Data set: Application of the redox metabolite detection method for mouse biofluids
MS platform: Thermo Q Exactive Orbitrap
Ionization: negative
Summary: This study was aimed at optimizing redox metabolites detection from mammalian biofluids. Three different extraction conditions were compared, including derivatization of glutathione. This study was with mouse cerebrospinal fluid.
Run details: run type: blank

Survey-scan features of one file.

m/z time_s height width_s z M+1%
76.970 8 2.7e5 14 - -
100.986 8 1.9e5 14 - -
137.967 11 4.4e4 35 - -
94.981 17 2.8e6 8 - -
93.035 18 2.2e5 36 - -
93.019 18 3.7e4 11 - -
76.970 20 2.4e5 9 - -
96.977 20 1.1e5 20 - -
135.971 24 6.1e5 11 - -
221.182 24 2.9e4 5 - -
121.029 26 3.5e5 24 - -
169.087 26 4.8e4 36 - -
93.019 27 5.2e4 12 - -
76.970 32 2.8e5 11 - -
96.977 35 1.0e5 18 - -
163.077 35 3.1e4 15 - -
121.030 38 3.5e5 9 - -
87.045 38 1.9e5 33 - -
76.970 40 2.8e5 5 - -
100.986 41 2.2e5 77 - -
94.993 41 5.1e4 6 - -
94.981 44 3.0e6 17 - -
134.047 46 3.5e4 12 - -
96.977 47 1.2e5 15 - -
298.156 47 3.2e4 18 - -
94.993 50 4.5e4 6 - -
76.970 52 2.9e5 11 - -
94.981 53 3.0e6 6 - -
91.022 53 1.3e6 11 - -
143.108 53 8.8e5 17 - -
94.993 56 4.1e4 6 - -
134.047 56 3.4e4 15 - -
221.182 56 3.4e4 6 - -
115.076 58 4.3e5 6 - -
96.977 58 1.2e5 20 - -
213.015 62 2.8e4 9 - -
260.929 65 3.7e4 5 - -
115.076 67 4.4e5 9 - -
121.029 67 3.6e5 62 - -
76.970 67 3.0e5 15 - -
94.981 68 3.1e6 15 - -
91.022 68 1.2e6 12 - -
143.108 70 8.8e5 14 - -
135.971 70 7.2e5 11 - -
93.019 70 5.0e4 50 - -
169.087 71 5.1e4 35 - -
115.076 77 4.5e5 23 - -
134.047 77 3.0e4 38 - -
91.022 79 1.2e6 8 - -
114.936 80 3.9e4 14 - -
234.158 83 3.4e4 6 - -
91.022 85 1.2e6 6 - -
94.981 86 3.2e6 23 - -
96.977 86 1.2e5 15 - -
76.970 88 3.0e5 8 - -
221.182 89 3.0e4 11 - -
94.993 92 4.2e4 36 - -
89.024 94 2.4e5 65 - -
76.970 95 2.8e5 8 - -
114.936 95 4.1e4 39 - -
313.165 95 3.2e4 6 - -
149.995 95 3.1e4 9 - -
232.925 95 3.0e4 4 - -
94.981 103 3.2e6 8 - -
96.977 103 1.2e5 21 - -
221.182 103 3.2e4 5 - -
94.993 106 3.9e4 29 - -
121.029 107 3.4e5 26 - -
91.022 109 1.2e6 17 - -
89.024 109 2.4e5 39 - -
101.061 109 2.4e5 56 - -
313.079 112 3.8e4 15 - -
298.943 112 4.6e4 6 - -
76.970 113 3.2e5 23 - -
86.000 113 5.2e4 74 - -
169.087 113 5.0e4 42 - -
241.145 118 4.9e4 11 - -
180.034 120 2.8e4 18 - -
91.022 121 1.2e6 11 - -
197.155 121 3.7e4 12 - -
94.981 123 3.3e6 12 - -
96.977 124 1.3e5 17 - -
223.134 124 3.4e4 7 - -
135.971 126 6.2e5 14 1 2
95.980 126 1.9e5 103 - -
294.180 127 4.0e4 57 - -
165.041 129 4.6e5 183 - -
88.004 130 6.0e4 65 - -
143.108 132 1.0e6 48 - -
167.038 132 3.3e4 41 - -
94.981 133 3.5e6 5 - -
91.022 135 1.2e6 12 - -
76.970 135 3.2e5 8 - -
114.936 136 4.2e4 21 - -
129.092 139 2.6e5 24 1 8
96.977 141 1.4e5 8 - -
73.029 141 1.2e5 649 - -
94.993 141 3.7e4 17 - -
132.929 142 3.3e4 48 - -
135.971 144 6.1e5 11 1 3
76.970 144 3.3e5 6 - -
115.076 147 6.3e5 33 - -
196.011 147 6.7e4 9 - -
173.118 147 3.9e4 24 - -
91.022 150 1.3e6 18 - -
143.108 150 8.9e5 18 - -
135.971 150 6.0e5 6 - -
89.024 150 2.2e5 26 - -
100.986 150 2.2e5 53 - -
147.030 150 1.0e5 166 - -
169.087 151 4.6e4 54 - -
94.993 153 3.5e4 14 - -
96.977 154 1.2e5 6 - -
135.971 157 5.7e5 9 - -
283.256 157 4.0e4 5 - -
99.009 160 6.4e4 187 - -
94.981 162 3.4e6 11 - -
101.061 162 2.4e5 92 - -
135.971 163 6.8e5 11 - -
91.022 168 1.4e6 20 - -
76.970 168 3.4e5 5 - -
94.981 169 3.3e6 5 - -
100.986 169 2.2e5 20 - -
96.977 169 1.2e5 9 - -
154.087 169 7.2e4 175 - -
143.108 172 9.0e5 17 - -
76.970 172 3.0e5 8 - -
93.019 172 5.1e4 92 - -
114.936 175 4.4e4 151 - -
123.902 175 3.1e4 137 - -
134.047 177 2.8e4 8 - -
143.108 178 9.1e5 12 - -
121.030 178 3.9e5 57 - -
96.977 178 1.3e5 27 - -
146.966 181 4.8e4 44 - -
220.147 181 3.8e4 9 - -
93.035 186 2.0e5 50 - -
75.009 186 4.5e4 60 - -
100.986 187 2.3e5 24 - -
129.092 187 1.9e5 47 - -
115.076 190 4.5e5 8 - -
94.977 192 2.9e4 12 - -
121.030 195 3.6e5 26 - -
88.004 195 5.2e4 23 - -
129.092 196 1.9e5 32 - -
221.182 196 3.0e4 5 - -
94.981 201 3.3e6 5 - -
115.076 201 4.7e5 14 - -
221.182 201 3.2e4 3 - -
143.108 202 9.5e5 17 - -
135.971 202 5.7e5 12 1 3
96.977 202 1.4e5 11 - -
111.045 202 3.2e4 83 - -
134.047 206 3.5e4 24 - -
76.970 207 3.3e5 20 - -
87.045 207 2.1e5 199 - -
94.981 210 3.3e6 8 - -
91.022 210 1.2e6 33 1 3
89.024 210 2.2e5 27 - -
93.035 210 2.0e5 51 - -
122.968 210 1.0e5 216 - -
147.030 210 9.9e4 130 - -
115.076 215 4.6e5 11 - -
149.097 215 8.0e4 192 - -
96.977 216 1.3e5 9 - -
169.087 216 3.6e4 26 - -
87.009 218 4.8e4 166 - -
135.971 219 6.5e5 12 - -
121.030 221 3.7e5 54 - -
220.147 221 5.5e4 11 - -
93.019 221 5.2e4 100 - -
94.993 221 3.3e4 27 - -
220.936 224 4.4e4 18 - -
244.906 224 3.8e4 18 - -
94.981 225 3.6e6 14 - -
89.024 225 2.3e5 27 1 5
95.980 225 2.1e5 139 - -
96.977 225 1.3e5 9 - -
129.092 227 1.9e5 27 - -
135.971 228 5.2e5 6 - -
76.970 230 3.3e5 9 - -
134.047 230 2.9e4 11 - -
92.025 231 3.6e4 149 - -
394.966 232 3.0e4 18 - -
94.981 236 3.6e6 15 - -
91.022 236 1.3e6 21 - -
143.108 236 9.4e5 30 - -
115.076 236 4.7e5 17 - -
76.970 236 3.7e5 8 - -
96.977 236 1.5e5 15 - -
460.330 236 3.3e4 20 - -
169.087 237 4.5e4 26 - -
135.971 239 6.6e5 9 1 3
260.929 243 2.9e4 18 - -
135.971 248 7.2e5 6 - -
143.108 249 8.8e5 6 - -
96.977 251 1.3e5 11 - -
94.981 252 3.8e6 11 - -
94.981 260 3.5e6 5 - -
94.981 263 3.8e6 5 - -
